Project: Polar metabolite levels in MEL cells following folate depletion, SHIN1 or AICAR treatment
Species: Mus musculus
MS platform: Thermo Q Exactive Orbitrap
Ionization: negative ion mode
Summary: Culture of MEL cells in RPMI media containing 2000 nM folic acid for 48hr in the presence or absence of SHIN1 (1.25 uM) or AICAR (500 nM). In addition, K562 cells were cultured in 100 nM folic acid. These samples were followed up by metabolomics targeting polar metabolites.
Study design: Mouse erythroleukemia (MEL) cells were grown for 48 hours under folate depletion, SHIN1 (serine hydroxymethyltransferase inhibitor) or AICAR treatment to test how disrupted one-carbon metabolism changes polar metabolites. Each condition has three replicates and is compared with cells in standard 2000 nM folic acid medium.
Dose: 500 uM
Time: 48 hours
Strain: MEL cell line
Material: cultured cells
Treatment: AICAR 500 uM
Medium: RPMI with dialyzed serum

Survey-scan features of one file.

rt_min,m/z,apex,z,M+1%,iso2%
4.69,182.994,2.2e5,-,-,-
4.69,139.001,1.5e5,-,-,-
4.69,231.031,1.4e5,-,-,-
4.69,228.051,1.3e5,-,-,-
4.69,268.046,1.2e5,-,-,-
4.69,394.062,1.0e5,-,-,-
4.69,258.986,8.6e4,-,-,-
4.72,433.023,1.0e6,1,14,-
4.72,210.986,8.7e5,-,-,-
4.72,172.958,8.1e5,-,-,-
4.72,237.025,7.5e5,-,-,-
4.72,319.048,6.6e5,-,-,-
4.72,300.987,6.5e5,-,-,-
4.72,152.980,5.2e5,-,-,-
4.72,347.042,4.8e5,-,-,-
4.72,361.022,3.8e5,-,-,-
4.72,361.039,3.7e5,-,-,-
4.72,221.018,3.5e5,-,-,-
4.72,333.027,3.4e5,-,-,-
4.72,329.012,3.2e5,-,-,-
4.72,432.118,3.1e5,-,-,-
4.72,407.063,3.0e5,-,-,-
4.72,435.058,3.0e5,-,-,-
4.72,219.106,3.0e5,-,-,-
4.72,389.017,2.7e5,-,-,-
4.72,199.072,2.4e5,-,-,-
4.72,677.046,2.1e5,-,-,-
4.72,267.035,2.1e5,-,-,-
4.72,321.027,2.0e5,-,-,-
4.72,158.046,1.9e5,-,-,-
4.72,377.053,1.7e5,-,-,-
4.72,171.030,1.7e5,-,-,-
4.72,377.034,1.6e5,-,-,-
4.72,281.051,1.5e5,-,-,-
4.72,440.141,1.3e5,-,-,-
4.72,375.037,1.3e5,-,-,-
4.72,510.081,1.1e5,-,-,-
4.72,166.051,1.0e5,-,-,-
4.72,321.083,1.0e5,-,-,-
4.72,525.072,1.0e5,-,-,-
4.72,285.025,9.6e4,-,-,-
4.72,725.045,8.2e4,-,-,-
4.72,557.100,8.1e4,-,-,-
4.72,332.032,7.2e4,-,-,-
4.72,335.079,7.0e4,-,-,-
4.74,366.045,1.2e5,-,-,-
4.74,131.035,1.1e5,-,-,-
4.76,419.027,7.5e5,1,19,-
4.76,73.029,6.5e5,-,-,-
4.76,112.004,5.0e5,-,-,-
4.76,117.015,4.6e5,-,-,-
4.76,290.056,3.5e5,-,-,-
4.76,336.065,3.5e5,-,-,-
4.76,440.068,3.3e5,-,-,-
4.76,210.040,3.0e5,-,-,-
4.76,117.015,2.8e5,-,-,-
4.76,130.022,2.6e5,-,-,-
4.76,418.031,2.5e5,-,-,-
4.76,243.080,2.3e5,-,-,-
4.76,332.062,2.1e5,-,-,-
4.76,132.030,2.0e5,-,-,-
4.76,194.042,1.8e5,-,-,-
4.76,169.014,1.7e5,-,-,-
4.76,227.019,1.5e5,-,-,-
4.76,517.063,1.2e5,-,-,-
4.76,244.022,1.1e5,-,-,-
4.76,317.051,9.8e4,-,-,-
4.76,448.126,9.5e4,-,-,-
4.76,129.055,8.7e4,-,-,-
4.76,314.051,7.5e4,-,-,-
4.79,379.068,7.3e5,1,17,-
4.79,119.023,6.0e5,-,-,-
4.79,481.023,5.3e5,-,-,-
4.79,212.020,4.9e5,-,-,-
4.79,117.023,4.6e5,-,-,-
4.79,498.109,4.3e5,1,20,-
4.79,509.077,4.1e5,-,-,-
4.79,345.027,3.3e5,-,-,-
4.79,481.063,2.3e5,-,-,-
4.79,243.050,2.3e5,-,-,-
4.79,96.993,1.4e5,-,-,-
4.79,247.062,1.3e5,-,-,-
4.79,261.025,1.3e5,-,-,-
4.79,229.134,1.1e5,-,-,-
4.79,234.061,1.0e5,-,-,-
4.79,89.047,1.0e5,-,-,-
4.79,168.030,8.1e4,-,-,-
4.79,393.067,7.3e4,-,-,-
4.81,421.043,8.9e5,-,-,-
4.81,204.051,8.7e5,-,-,-
4.81,218.030,7.4e5,-,-,-
4.81,307.083,7.1e5,1,12,-
4.81,89.027,4.3e5,-,-,-
4.81,320.955,3.6e5,-,-,-
4.81,709.071,3.1e5,1,25,-
4.81,420.046,2.5e5,-,-,-
4.81,251.060,2.4e5,-,-,-
4.81,378.072,2.3e5,-,-,-
4.81,104.035,2.1e5,-,-,-
4.81,467.052,1.9e5,-,-,-
